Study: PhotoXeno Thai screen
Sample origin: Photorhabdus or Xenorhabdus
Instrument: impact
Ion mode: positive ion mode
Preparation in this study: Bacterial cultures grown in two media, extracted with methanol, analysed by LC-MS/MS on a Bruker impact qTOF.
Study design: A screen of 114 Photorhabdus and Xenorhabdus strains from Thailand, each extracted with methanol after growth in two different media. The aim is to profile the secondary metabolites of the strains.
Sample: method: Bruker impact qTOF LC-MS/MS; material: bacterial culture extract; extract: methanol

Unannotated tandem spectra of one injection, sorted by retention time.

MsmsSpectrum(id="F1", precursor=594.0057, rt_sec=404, productMz=np.array([102.0664, 111.0719, 117.0903, 124.0800, 131.0696, 133.0852, 134.0885, 144.0768, 146.0935, 155.0989, 166.0901, 168.1068, 175.0971, 177.1122, 178.1150, 188.1031, 190.1197, 199.1255, 210.1156, 212.1323, 219.1215, 221.1382, 222.1411, 232.1283, 243.1520, 254.1429, 265.1648, 287.1782, 309.1921, 353.2170]), I=np.array([28, 5, 6, 32, 7, 100, 7, 5, 22, 36, 5, 8, 5, 70, 3, 4, 6, 35, 4, 3, 3, 38, 3, 4, 25, 2, 18, 5, 7, 4]))

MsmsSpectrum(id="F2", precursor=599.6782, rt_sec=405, productMz=np.array([102.0665, 113.0586, 117.0901, 122.0630, 124.0803, 131.0696, 133.0853, 134.0886, 144.0764, 146.0934, 155.0983, 166.0901, 168.1064, 175.0963, 177.1123, 178.1167, 188.1027, 190.1190, 199.1251, 210.1163, 212.1313, 221.1385, 222.1411, 232.1290, 243.1523, 254.1431, 265.1637, 276.1556, 287.1676, 298.1681, 301.8441, 309.1909, 317.1879, 331.1935, 353.2162, 599.6777]), I=np.array([24, 5, 6, 5, 28, 5, 100, 5, 33, 18, 28, 33, 8, 6, 59, 4, 32, 4, 14, 30, 5, 38, 3, 17, 14, 11, 17, 12, 3, 7, 7, 5, 4, 6, 4, 6]))

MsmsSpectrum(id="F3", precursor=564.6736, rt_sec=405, productMz=np.array([102.0661, 111.0711, 117.0932, 124.0792, 133.0856, 134.0877, 144.0756, 146.0936, 155.0982, 160.0432, 161.0478, 166.0897, 168.1069, 177.1123, 188.1043, 190.1198, 199.1237, 208.1020, 210.1143, 213.1080, 221.1383, 222.7753, 232.1279, 243.1511, 254.1417, 259.8098, 265.1654, 270.1148, 281.0986, 286.1425, 296.0882, 302.0796, 395.1970, 556.8267, 561.1767]), I=np.array([45, 9, 9, 54, 100, 8, 20, 21, 26, 48, 12, 14, 16, 80, 11, 13, 32, 11, 15, 7, 21, 12, 8, 17, 19, 7, 21, 7, 15, 7, 15, 24, 7, 8, 8]))

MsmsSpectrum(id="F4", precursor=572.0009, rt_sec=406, productMz=np.array([102.0660, 117.0891, 124.0807, 133.0858, 144.0756, 145.0734, 146.0928, 155.1000, 160.0431, 166.0899, 168.1055, 175.0960, 177.1127, 188.1000, 189.0977, 210.1175, 214.7772, 221.1370, 235.8084, 254.1480, 270.1134, 272.1242, 280.1007, 281.1112, 296.0917, 299.1718, 302.0799, 309.1902, 322.6714, 323.8436, 327.1420, 488.5116, 507.2793, 568.3100, 569.0500, 570.2962]), I=np.array([22, 12, 21, 100, 11, 14, 23, 20, 34, 39, 10, 9, 38, 29, 10, 12, 8, 28, 8, 11, 11, 9, 9, 13, 66, 16, 22, 9, 8, 10, 43, 9, 9, 9, 10, 11]))

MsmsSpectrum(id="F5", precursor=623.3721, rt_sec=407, productMz=np.array([102.0665, 111.0718, 113.0588, 115.0738, 117.0907, 124.0802, 131.0699, 133.0853, 134.0885, 144.0761, 146.0931, 155.0989, 166.0898, 168.1068, 175.0968, 177.1121, 178.1144, 188.1026, 190.1206, 199.1254, 210.1161, 212.1338, 219.1230, 221.1384, 232.1293, 235.7933, 243.1514, 254.1421, 265.1649, 276.1555, 287.1773, 309.1905, 353.2168, 623.3664]), I=np.array([26, 3, 3, 2, 8, 34, 5, 100, 5, 6, 20, 38, 6, 10, 6, 64, 4, 6, 5, 29, 4, 2, 3, 39, 4, 2, 24, 4, 19, 3, 4, 8, 4, 4]))

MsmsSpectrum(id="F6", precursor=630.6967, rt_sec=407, productMz=np.array([102.0662, 117.0907, 124.0799, 131.0705, 133.0854, 134.0891, 144.0765, 146.0933, 155.0987, 166.0901, 168.1070, 177.1122, 178.1146, 188.1031, 190.1202, 199.1250, 210.1163, 212.1323, 221.1389, 232.1296, 235.7921, 243.1499, 254.1426, 257.8172, 265.1649, 276.1557, 287.1707, 298.1680, 301.8436, 302.1773, 309.1901, 320.1808, 327.1405, 331.1946, 345.8682, 629.0328]), I=np.array([27, 8, 26, 5, 100, 6, 36, 14, 24, 39, 10, 60, 4, 41, 6, 18, 26, 3, 29, 24, 3, 12, 18, 6, 15, 10, 6, 8, 3, 6, 6, 4, 8, 5, 3, 8]))

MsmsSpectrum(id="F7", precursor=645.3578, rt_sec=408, productMz=np.array([102.0665, 117.0912, 124.0793, 131.0694, 133.0856, 134.0890, 144.0762, 146.0932, 155.0985, 166.0900, 168.1069, 175.0974, 177.1124, 178.1152, 188.1033, 190.1200, 199.1243, 210.1166, 221.1384, 232.1291, 243.1493, 254.1426, 257.8146, 265.1445, 265.1642, 276.1562, 287.1728, 298.1687, 301.8421, 309.1895, 316.8540, 638.0358, 642.0555, 643.3568, 643.7083, 645.3603]), I=np.array([17, 5, 18, 4, 99, 7, 36, 15, 21, 39, 6, 5, 52, 4, 30, 5, 14, 27, 26, 18, 7, 14, 5, 3, 13, 11, 3, 4, 5, 4, 3, 3, 4, 5, 19, 100]))

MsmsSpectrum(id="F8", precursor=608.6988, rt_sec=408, productMz=np.array([102.0665, 103.0386, 115.0741, 117.0899, 123.0591, 124.0796, 131.0707, 133.0851, 144.0756, 146.0927, 155.0989, 166.0900, 167.0873, 168.1061, 175.0966, 177.1125, 178.1167, 190.1214, 199.1237, 210.1196, 211.1118, 221.1389, 222.1389, 232.1305, 233.1209, 236.1470, 243.1497, 249.1048, 265.1657, 277.1488, 280.1768, 287.1803, 309.1901, 327.1412, 327.2014, 353.2165]), I=np.array([18, 3, 4, 6, 6, 36, 6, 100, 4, 13, 35, 9, 5, 8, 4, 63, 4, 6, 25, 4, 5, 40, 4, 5, 3, 3, 22, 4, 18, 4, 4, 6, 4, 12, 4, 6]))

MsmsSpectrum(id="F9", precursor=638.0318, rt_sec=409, productMz=np.array([102.0666, 111.0716, 113.0591, 117.0908, 124.0800, 131.0697, 133.0853, 134.0882, 144.0756, 146.0931, 155.0986, 166.0893, 168.1071, 175.0966, 177.1121, 178.1152, 188.1032, 190.1199, 199.1254, 210.1172, 212.1347, 219.1219, 221.1385, 222.1421, 232.1292, 243.1509, 254.1423, 265.1640, 276.1549, 279.8411, 287.1778, 309.1903, 353.2174, 397.2440]), I=np.array([27, 3, 3, 8, 31, 5, 100, 7, 6, 17, 36, 8, 13, 5, 68, 4, 7, 7, 32, 4, 3, 2, 36, 2, 4, 23, 2, 18, 2, 2, 6, 7, 3, 2]))

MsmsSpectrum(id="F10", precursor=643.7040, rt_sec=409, productMz=np.array([102.0662, 117.0905, 124.0802, 131.0705, 133.0854, 134.0885, 144.0764, 146.0930, 155.0987, 157.0843, 166.0903, 168.1075, 175.0948, 177.1122, 178.1146, 188.1028, 190.1208, 199.1254, 210.1170, 212.1320, 221.1384, 232.1296, 243.1510, 254.1432, 257.8172, 265.1651, 276.1559, 277.1686, 287.1714, 298.1697, 301.8438, 302.1756, 309.1917, 331.1944, 638.3724, 643.7131]), I=np.array([14, 7, 29, 8, 100, 10, 48, 20, 24, 3, 35, 10, 5, 65, 6, 32, 5, 21, 24, 4, 34, 21, 16, 21, 3, 16, 16, 4, 7, 5, 7, 4, 7, 5, 4, 11]))

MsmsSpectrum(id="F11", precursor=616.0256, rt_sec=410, productMz=np.array([102.0526, 102.0663, 117.0894, 123.0625, 124.0798, 125.0814, 133.0854, 134.0887, 144.0768, 146.0954, 155.0973, 156.1024, 160.0431, 166.0898, 168.1061, 177.1120, 188.1019, 189.0991, 199.1258, 210.1168, 211.1158, 221.1377, 232.1309, 233.1253, 243.1490, 249.1067, 254.1410, 265.1465, 265.1661, 277.1681, 301.8415, 334.0430, 352.0965, 369.1833, 512.2829, 613.3458]), I=np.array([8, 32, 30, 8, 28, 11, 100, 10, 9, 15, 26, 7, 12, 13, 12, 59, 16, 10, 37, 16, 9, 30, 9, 9, 18, 12, 11, 8, 9, 19, 10, 8, 7, 13, 9, 8]))

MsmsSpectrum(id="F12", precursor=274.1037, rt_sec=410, productMz=np.array([103.0535, 104.0509, 115.0532, 129.0686, 143.0734, 144.0450, 153.0559, 156.0805, 158.0970, 164.1063, 167.0729, 168.0791, 170.0966, 171.0975, 180.0809, 182.0984, 203.0838, 204.0922, 205.1014, 210.0905, 214.0855, 215.0856, 217.0875, 218.0977, 219.1046, 220.1119, 228.1021, 230.0952, 232.1119, 233.1174, 234.1272, 235.1316, 238.0863, 258.1260, 260.1428, 261.1479]), I=np.array([9, 7, 23, 21, 13, 24, 7, 11, 8, 13, 10, 14, 57, 8, 16, 8, 13, 12, 40, 12, 8, 15, 16, 8, 21, 43, 23, 10, 100, 14, 71, 9, 32, 10, 99, 20]))

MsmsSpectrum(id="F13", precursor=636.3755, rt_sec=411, productMz=np.array([102.0664, 111.0719, 113.0592, 115.0738, 117.0907, 124.0800, 131.0684, 133.0855, 134.0900, 144.0760, 146.0932, 155.0993, 161.1172, 166.0913, 168.1066, 175.0948, 177.1127, 178.1151, 188.1030, 190.1195, 199.1258, 210.1171, 212.1329, 221.1389, 222.1412, 232.1313, 233.1250, 243.1507, 254.1422, 265.1646, 277.1717, 287.1774, 309.1905, 353.2181, 397.2430, 633.8773]), I=np.array([17, 7, 4, 3, 8, 40, 6, 100, 5, 5, 23, 42, 3, 4, 12, 6, 62, 4, 5, 4, 23, 4, 4, 34, 4, 3, 3, 29, 4, 21, 5, 8, 8, 5, 3, 3]))

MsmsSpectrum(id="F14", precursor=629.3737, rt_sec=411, productMz=np.array([102.0665, 117.0915, 123.0585, 124.0802, 133.0854, 134.0879, 136.0845, 144.0747, 146.0909, 155.0991, 166.0894, 167.0855, 177.1125, 178.1148, 179.0973, 188.1042, 199.1235, 210.1195, 221.1384, 232.1307, 243.1515, 243.7995, 254.1433, 255.1397, 258.1523, 265.1643, 271.1156, 272.1263, 277.1699, 278.1721, 298.1682, 299.1721, 338.1757, 344.1442, 364.1817, 626.3368]), I=np.array([14, 8, 11, 16, 100, 6, 5, 14, 10, 22, 12, 12, 51, 16, 7, 11, 19, 7, 20, 7, 7, 7, 13, 10, 7, 14, 6, 6, 8, 8, 6, 8, 6, 9, 6, 10]))

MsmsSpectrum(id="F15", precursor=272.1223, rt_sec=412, productMz=np.array([103.0546, 105.0318, 105.0660, 111.9845, 116.0494, 117.0700, 120.0818, 126.9809, 129.0702, 129.9944, 141.0677, 144.0441, 145.0478, 153.0701, 156.0809, 163.0877, 164.1073, 167.0723, 168.0783, 170.0972, 180.0813, 182.0966, 191.1169, 193.1336, 205.1024, 210.0913, 219.1033, 220.1159, 228.1020, 230.0979, 232.1123, 234.1270, 238.0846, 244.1075, 256.0985, 260.1428]), I=np.array([5, 3, 3, 26, 13, 4, 3, 4, 5, 10, 3, 100, 11, 3, 4, 3, 3, 3, 5, 6, 7, 6, 5, 5, 6, 3, 3, 6, 9, 4, 20, 20, 4, 3, 4, 15]))

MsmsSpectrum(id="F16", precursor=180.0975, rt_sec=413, productMz=np.array([97.9665, 100.0742, 101.0023, 103.0533, 104.0557, 105.0441, 115.0537, 117.0654, 120.0800, 121.0638, 121.0837, 130.0714]), I=np.array([2, 2, 9, 76, 9, 4, 6, 2, 100, 10, 11, 3]))

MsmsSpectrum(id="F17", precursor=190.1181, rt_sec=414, productMz=np.array([97.9662, 103.0535, 105.0667, 106.0636, 107.0473, 107.0582, 108.0802, 108.9829, 109.9477, 110.0595, 114.0927, 115.0531, 118.0632, 120.0805, 121.0825, 128.0594, 128.9374, 129.0467, 129.0651, 131.0458, 134.9548, 135.0443, 135.0912, 136.0752, 136.1111, 144.0812, 149.0047, 150.0916, 163.0866, 163.1233, 164.0913, 164.1074, 165.0692, 172.9990, 178.1239, 188.1065]), I=np.array([7, 43, 9, 10, 17, 16, 16, 7, 7, 37, 9, 12, 12, 65, 14, 9, 9, 7, 9, 7, 7, 10, 9, 6, 21, 6, 6, 30, 100, 7, 11, 60, 10, 9, 8, 11]))

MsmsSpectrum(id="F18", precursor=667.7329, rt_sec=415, productMz=np.array([102.0661, 103.0371, 111.0733, 117.0895, 124.0799, 131.0701, 133.0853, 134.0891, 144.0765, 145.0739, 146.0939, 155.0987, 161.1156, 166.0896, 168.1070, 175.0976, 177.1122, 188.1024, 190.1191, 199.1255, 221.1390, 234.1467, 243.1517, 254.1415, 265.1654, 282.1174, 287.1785, 304.0975, 309.1913, 323.8645, 353.2192, 384.1280, 389.1483, 397.2425, 663.4481, 665.3683]), I=np.array([38, 6, 5, 10, 54, 17, 100, 8, 6, 5, 31, 50, 5, 12, 20, 11, 77, 9, 12, 49, 67, 5, 43, 8, 27, 6, 8, 14, 9, 4, 7, 4, 12, 4, 5, 4]))

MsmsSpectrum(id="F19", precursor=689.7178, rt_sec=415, productMz=np.array([102.0660, 117.0896, 124.0801, 133.0853, 134.0870, 144.0768, 146.0933, 155.0985, 161.1161, 166.0906, 168.1069, 175.0974, 177.1121, 178.1160, 188.1034, 190.1193, 199.1252, 210.1164, 221.1374, 232.1295, 243.1499, 254.1423, 257.8169, 265.1647, 276.1559, 287.1708, 301.8418, 304.0980, 326.2427, 327.2462, 331.1957, 439.3283, 552.4139, 687.7303, 688.0637, 689.7224]), I=np.array([21, 12, 23, 100, 5, 24, 18, 22, 5, 39, 13, 6, 62, 5, 27, 9, 13, 19, 23, 17, 13, 16, 5, 13, 14, 8, 8, 9, 19, 5, 5, 10, 5, 5, 5, 32]))

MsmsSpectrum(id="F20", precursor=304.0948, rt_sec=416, productMz=np.array([98.0584, 103.0524, 105.0333, 105.0676, 115.0515, 117.0687, 118.0407, 118.0646, 120.0804, 121.0631, 122.0679, 131.0496, 134.9571, 135.0263, 144.0424, 154.0645, 156.0806, 166.0658, 167.0729, 168.0810, 174.0385, 188.0541, 194.0595, 199.0442, 210.0342, 210.0536, 212.0542, 212.0776, 214.0678, 216.0594, 218.0988, 225.1358, 258.0591, 259.0611, 276.0829, 286.0526]), I=np.array([20, 35, 35, 25, 26, 15, 18, 26, 38, 28, 18, 19, 24, 30, 18, 35, 23, 38, 47, 21, 21, 15, 16, 17, 16, 25, 43, 16, 40, 17, 20, 24, 100, 25, 22, 17]))

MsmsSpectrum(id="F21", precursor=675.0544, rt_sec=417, productMz=np.array([102.0659, 118.0927, 123.0612, 124.0804, 133.0859, 144.0762, 145.0731, 146.0926, 155.0985, 166.0912, 167.0864, 168.1060, 177.1125, 180.1019, 188.1044, 199.1271, 210.1170, 221.1380, 243.1506, 250.1405, 254.1451, 260.1331, 282.1151, 283.1153, 295.6922, 304.0931, 315.1775, 375.2166, 393.2970, 394.1663, 396.1754, 398.0784, 614.5247, 624.0126, 661.6282, 673.3942]), I=np.array([39, 11, 11, 57, 100, 35, 28, 37, 38, 15, 29, 21, 72, 11, 12, 20, 26, 42, 47, 14, 14, 11, 35, 11, 12, 21, 13, 13, 18, 13, 16, 12, 12, 11, 12, 17]))

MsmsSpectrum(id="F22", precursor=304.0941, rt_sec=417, productMz=np.array([105.0323, 115.0549, 118.0654, 120.0816, 129.0674, 134.9547, 135.0273, 136.9727, 139.0558, 141.0714, 144.0441, 154.0662, 156.0809, 157.0639, 162.0362, 164.0499, 166.0632, 167.0733, 168.0799, 169.0840, 176.0160, 182.0591, 189.0620, 194.0595, 196.0736, 197.0315, 199.0439, 200.0538, 207.1084, 212.0532, 214.0677, 218.1016, 258.0586, 277.0766, 286.0510, 304.0985]), I=np.array([13, 6, 10, 14, 11, 19, 7, 10, 5, 5, 14, 7, 5, 7, 9, 8, 10, 28, 17, 7, 7, 10, 8, 13, 6, 7, 12, 9, 6, 21, 11, 7, 40, 6, 14, 100]))

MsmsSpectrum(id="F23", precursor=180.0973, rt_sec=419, productMz=np.array([97.9678, 99.0437, 100.9289, 101.0018, 101.9976, 103.0531, 104.0559, 105.0467, 105.0679, 105.9307, 106.0645, 108.0736, 109.0770, 112.0651, 115.0529, 117.0695, 118.0254, 118.0635, 119.0762, 120.0799, 121.0804, 123.0661, 125.0289, 126.9673, 129.0652, 130.0658, 132.0075, 134.9575, 137.1165, 138.0879, 148.1148, 150.0538, 151.1265, 152.0620, 159.0088, 164.1076]), I=np.array([33, 5, 5, 18, 5, 65, 6, 8, 5, 4, 10, 5, 7, 5, 16, 4, 5, 8, 5, 100, 17, 5, 6, 5, 4, 15, 7, 6, 6, 6, 5, 6, 10, 6, 7, 8]))

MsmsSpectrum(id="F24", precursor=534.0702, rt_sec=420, productMz=np.array([102.0661, 111.0708, 117.0914, 124.0796, 125.0841, 131.0697, 133.0854, 134.0880, 144.0772, 146.0929, 155.0990, 160.0418, 166.0898, 168.1072, 175.0952, 177.1122, 178.1167, 188.1025, 190.1196, 199.1249, 210.1182, 219.1237, 221.1378, 222.1408, 232.1309, 235.8114, 243.1518, 254.1428, 256.0959, 265.1627, 279.8411, 287.1754, 304.0994, 309.1916, 327.2033, 353.2173]), I=np.array([38, 3, 6, 53, 3, 7, 100, 4, 7, 28, 34, 4, 7, 14, 5, 55, 3, 4, 11, 24, 3, 2, 40, 2, 3, 3, 14, 4, 3, 9, 5, 2, 5, 5, 2, 2]))

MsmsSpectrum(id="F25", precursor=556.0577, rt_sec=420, productMz=np.array([102.0664, 111.0719, 117.0897, 124.0799, 131.0695, 133.0852, 134.0883, 144.0764, 146.0932, 155.0985, 166.0901, 168.1071, 175.0957, 177.1121, 178.1158, 188.1031, 190.1200, 199.1253, 210.1163, 212.1320, 221.1382, 232.1289, 243.1507, 254.1422, 265.1645, 279.8394, 287.1748, 309.1907, 353.2158, 556.0600]), I=np.array([38, 4, 5, 48, 5, 100, 5, 7, 31, 42, 9, 14, 4, 64, 3, 6, 8, 26, 5, 3, 34, 4, 16, 3, 14, 3, 3, 5, 3, 3]))

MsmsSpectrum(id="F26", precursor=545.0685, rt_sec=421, productMz=np.array([102.0662, 103.0379, 111.0717, 113.0574, 117.0899, 124.0798, 131.0694, 133.0852, 134.0887, 144.0761, 146.0935, 155.0983, 160.0424, 166.0901, 168.1067, 175.0966, 177.1116, 178.1155, 188.1028, 190.1208, 199.1248, 210.1156, 212.1328, 221.1380, 232.1296, 235.8132, 243.1507, 250.8239, 265.1636, 266.1704, 279.8393, 287.1765, 309.1903, 371.2252]), I=np.array([40, 3, 4, 2, 5, 62, 8, 100, 6, 8, 36, 39, 4, 10, 22, 4, 71, 4, 8, 7, 28, 6, 3, 39, 3, 2, 18, 2, 17, 3, 4, 4, 8, 2]))

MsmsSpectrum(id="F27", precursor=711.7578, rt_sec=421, productMz=np.array([102.0661, 115.0744, 117.0909, 124.0807, 131.0690, 133.0848, 144.0755, 146.0925, 155.0976, 166.0907, 167.0877, 168.1082, 175.0968, 177.1112, 189.0997, 190.1195, 199.1252, 210.1172, 219.1228, 221.1375, 232.1316, 233.1241, 235.7919, 265.1655, 276.1526, 284.1300, 309.1940, 316.0923, 331.2170, 483.4561, 575.7443, 634.0032, 639.8784, 708.7236, 709.0714, 709.4069]), I=np.array([25, 9, 10, 31, 10, 100, 21, 39, 29, 34, 15, 17, 9, 71, 14, 9, 18, 20, 12, 45, 13, 12, 15, 20, 14, 9, 10, 9, 9, 9, 10, 8, 9, 9, 11, 11]))

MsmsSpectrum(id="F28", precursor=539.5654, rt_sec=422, productMz=np.array([102.0662, 111.0716, 117.0914, 120.0788, 124.0798, 133.0853, 134.0894, 144.0762, 146.0254, 146.0928, 155.0985, 160.0417, 166.0905, 168.1063, 177.1115, 188.1021, 190.1215, 195.0948, 199.1252, 210.1175, 213.7907, 215.1365, 216.1005, 221.1381, 243.1523, 254.1427, 265.1647, 287.1700, 304.0948, 309.1923, 371.2250, 483.2616, 537.2380, 537.2997, 537.6393, 537.9720]), I=np.array([54, 9, 8, 5, 63, 100, 5, 11, 6, 44, 42, 12, 19, 17, 77, 19, 7, 4, 25, 11, 4, 5, 6, 31, 9, 6, 8, 5, 4, 6, 4, 4, 5, 10, 7, 4]))

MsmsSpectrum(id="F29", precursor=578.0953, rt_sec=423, productMz=np.array([102.0663, 111.0721, 113.0586, 115.0748, 117.0904, 124.0799, 131.0697, 133.0853, 134.0889, 144.0760, 146.0930, 155.0986, 166.0902, 168.1070, 175.0961, 177.1123, 178.1154, 188.1035, 190.1201, 199.1252, 210.1164, 212.1324, 221.1383, 232.1291, 243.1510, 254.1429, 265.1649, 279.8399, 287.1763, 309.1903, 353.2168]), I=np.array([35, 3, 2, 2, 6, 48, 5, 100, 5, 8, 31, 39, 7, 14, 5, 62, 4, 6, 8, 26, 4, 3, 32, 4, 13, 4, 15, 3, 3, 6, 3]))

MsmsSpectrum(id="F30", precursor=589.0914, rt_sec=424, productMz=np.array([102.0664, 111.0715, 113.0585, 117.0900, 124.0798, 131.0695, 133.0854, 134.0891, 144.0764, 146.0932, 155.0987, 166.0898, 168.1069, 175.0964, 177.1122, 178.1160, 188.1034, 190.1203, 199.1254, 210.1164, 212.1338, 221.1384, 222.1421, 232.1293, 243.1515, 254.1422, 265.1646, 276.1572, 279.8400, 287.1757, 306.1107, 309.1913, 353.2154]), I=np.array([35, 4, 2, 7, 48, 5, 100, 6, 10, 31, 37, 12, 16, 5, 66, 4, 9, 6, 26, 9, 4, 32, 2, 5, 16, 4, 15, 3, 3, 3, 7, 6, 3]))

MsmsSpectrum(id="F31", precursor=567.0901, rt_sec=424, productMz=np.array([102.0664, 111.0709, 117.0903, 120.0795, 124.0800, 131.0691, 133.0854, 134.0901, 144.0760, 146.0934, 155.0984, 160.0419, 166.0889, 168.1067, 175.0956, 177.1119, 178.1147, 188.1027, 190.1195, 199.1259, 210.1180, 212.1322, 221.1386, 232.1273, 238.1248, 243.1513, 254.1411, 265.1647, 272.1266, 279.8379, 284.1284, 285.1313, 287.1684, 309.1911, 353.2165, 565.3724]), I=np.array([35, 3, 6, 5, 58, 6, 100, 4, 8, 33, 36, 3, 9, 16, 4, 70, 5, 6, 10, 27, 4, 4, 36, 4, 4, 16, 3, 17, 3, 5, 20, 4, 4, 8, 3, 20]))

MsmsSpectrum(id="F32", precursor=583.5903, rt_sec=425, productMz=np.array([102.0665, 103.0376, 111.0716, 113.0590, 117.0902, 124.0800, 131.0702, 133.0854, 134.0887, 144.0762, 146.0930, 155.0985, 160.0430, 166.0900, 168.1073, 175.0960, 177.1117, 188.1032, 190.1207, 199.1250, 210.1167, 212.1326, 221.1384, 232.1288, 235.7938, 243.1511, 254.1430, 265.1652, 276.1561, 279.8400, 287.1720, 298.1687, 301.8455, 306.1089, 309.1904, 331.1982]), I=np.array([35, 3, 3, 3, 7, 44, 6, 100, 4, 19, 28, 37, 3, 17, 17, 5, 62, 16, 8, 26, 11, 5, 32, 10, 2, 14, 4, 17, 6, 2, 5, 5, 3, 4, 5, 3]))

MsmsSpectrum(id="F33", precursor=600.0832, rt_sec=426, productMz=np.array([102.0664, 111.0719, 113.0587, 117.0901, 124.0799, 131.0698, 133.0853, 134.0892, 144.0763, 146.0930, 155.0985, 166.0894, 168.1068, 175.0965, 177.1120, 178.1154, 188.1030, 190.1198, 199.1248, 210.1163, 212.1325, 219.1209, 221.1383, 232.1294, 235.8129, 243.1510, 254.1426, 265.1646, 276.1549, 279.8389, 287.1766, 309.1915, 353.2167, 600.0856]), I=np.array([36, 4, 3, 7, 45, 7, 100, 4, 8, 30, 35, 8, 17, 3, 67, 3, 8, 6, 25, 7, 4, 2, 31, 5, 2, 17, 3, 15, 3, 3, 5, 8, 3, 4]))

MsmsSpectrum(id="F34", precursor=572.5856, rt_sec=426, productMz=np.array([102.0665, 111.0724, 117.0894, 124.0797, 131.0695, 133.0854, 144.0763, 146.0275, 146.0935, 155.0979, 158.0928, 160.0438, 166.0908, 168.1056, 177.1121, 178.1146, 188.1019, 190.1197, 199.1253, 201.1109, 210.1168, 213.1228, 221.1382, 232.1288, 243.1495, 254.1394, 264.1499, 265.1647, 272.1263, 273.1272, 287.1690, 294.1130, 320.1244, 331.1952, 349.1885, 509.8770]), I=np.array([31, 7, 10, 65, 8, 100, 20, 4, 40, 35, 4, 7, 12, 11, 49, 5, 13, 9, 20, 4, 7, 4, 30, 7, 18, 5, 4, 15, 32, 5, 4, 4, 6, 4, 11, 4]))

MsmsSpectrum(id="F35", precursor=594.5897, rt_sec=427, productMz=np.array([102.0661, 111.0716, 117.0904, 124.0800, 131.0703, 133.0854, 134.0880, 144.0763, 146.0930, 155.0984, 160.0437, 166.0898, 168.1071, 175.0960, 177.1123, 178.1154, 188.1031, 190.1189, 199.1246, 210.1167, 212.1336, 221.1385, 232.1300, 235.7962, 243.1504, 254.1428, 263.1457, 265.1647, 272.1263, 276.1550, 279.8404, 301.8454, 309.1916, 320.1830, 342.1937, 397.2410]), I=np.array([36, 3, 6, 45, 6, 100, 4, 17, 27, 33, 3, 18, 11, 5, 59, 2, 12, 9, 23, 7, 5, 28, 7, 2, 16, 6, 2, 9, 3, 3, 4, 2, 4, 2, 2, 3]))

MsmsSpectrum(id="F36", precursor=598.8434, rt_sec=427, productMz=np.array([102.0664, 111.0715, 113.0585, 117.0902, 124.0798, 131.0700, 133.0853, 134.0887, 144.0759, 146.0930, 155.0988, 160.0436, 166.0895, 168.1070, 169.0794, 175.0962, 177.1122, 178.1155, 188.1028, 190.1196, 199.1253, 210.1166, 212.1323, 219.1222, 221.1383, 232.1275, 243.1517, 254.1433, 265.1643, 276.1571, 279.8398, 280.1751, 287.1778, 309.1907, 320.1248, 353.2180]), I=np.array([36, 4, 3, 7, 50, 6, 100, 7, 7, 31, 34, 3, 7, 14, 2, 4, 65, 3, 7, 10, 32, 6, 5, 2, 35, 3, 21, 3, 13, 2, 6, 3, 4, 5, 5, 5]))

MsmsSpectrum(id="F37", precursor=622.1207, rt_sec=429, productMz=np.array([102.0663, 111.0718, 113.0583, 117.0904, 124.0798, 131.0697, 133.0853, 134.0882, 144.0765, 146.0933, 155.0985, 166.0899, 168.1070, 175.0965, 177.1121, 178.1150, 188.1030, 190.1199, 199.1256, 210.1160, 212.1332, 219.1232, 221.1385, 232.1296, 243.1512, 254.1421, 265.1641, 279.8395, 287.1755, 309.1914, 353.2177, 397.2443]), I=np.array([31, 3, 2, 6, 40, 5, 100, 5, 10, 32, 35, 8, 13, 5, 61, 3, 7, 8, 25, 6, 6, 3, 28, 4, 19, 5, 15, 4, 4, 8, 3, 2]))

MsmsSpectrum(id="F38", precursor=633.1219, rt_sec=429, productMz=np.array([102.0664, 111.0722, 113.0591, 117.0902, 124.0799, 131.0699, 133.0853, 134.0884, 144.0763, 146.0932, 155.0985, 166.0899, 168.1068, 175.0965, 177.1122, 178.1153, 188.1029, 190.1203, 199.1249, 210.1162, 212.1331, 219.1215, 221.1384, 232.1297, 235.7930, 243.1514, 254.1422, 265.1646, 276.1561, 279.8391, 287.1760, 309.1909, 323.8647, 333.1575, 353.2166]), I=np.array([33, 3, 3, 7, 39, 7, 100, 6, 13, 28, 36, 11, 16, 4, 65, 4, 10, 8, 26, 8, 5, 3, 36, 7, 3, 16, 6, 16, 4, 4, 3, 8, 2, 3, 4]))

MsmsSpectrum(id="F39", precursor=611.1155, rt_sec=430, productMz=np.array([102.0667, 103.0374, 117.0907, 124.0799, 131.0698, 133.0855, 134.0888, 144.0761, 146.0927, 155.0984, 157.0831, 159.1018, 160.0432, 166.0904, 168.1073, 173.0795, 175.0968, 177.1120, 178.1152, 188.1034, 190.1198, 199.1246, 210.1183, 212.1329, 221.1385, 232.1295, 243.1510, 254.1427, 265.1643, 276.1541, 279.8382, 287.1745, 309.1910, 323.8649, 333.1578, 349.1884]), I=np.array([33, 3, 8, 41, 6, 100, 5, 11, 31, 29, 2, 2, 4, 11, 22, 3, 5, 62, 4, 12, 6, 30, 5, 3, 31, 4, 18, 5, 16, 4, 3, 4, 8, 3, 9, 4]))

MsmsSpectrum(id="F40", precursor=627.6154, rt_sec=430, productMz=np.array([102.0664, 111.0714, 117.0904, 124.0797, 131.0697, 133.0851, 134.0886, 144.0765, 146.0929, 155.0985, 160.0411, 166.0897, 168.1069, 175.0971, 177.1121, 178.1147, 188.1030, 190.1196, 199.1249, 210.1166, 212.1326, 221.1386, 232.1294, 235.7926, 243.1516, 254.1423, 257.8174, 265.1651, 276.1561, 287.1727, 301.8415, 309.1902, 320.1239, 331.1926, 333.1562, 353.2158]), I=np.array([37, 3, 10, 43, 6, 100, 6, 14, 28, 30, 4, 22, 18, 5, 58, 5, 20, 10, 25, 15, 3, 31, 10, 5, 20, 7, 3, 14, 5, 4, 5, 8, 4, 4, 14, 3]))
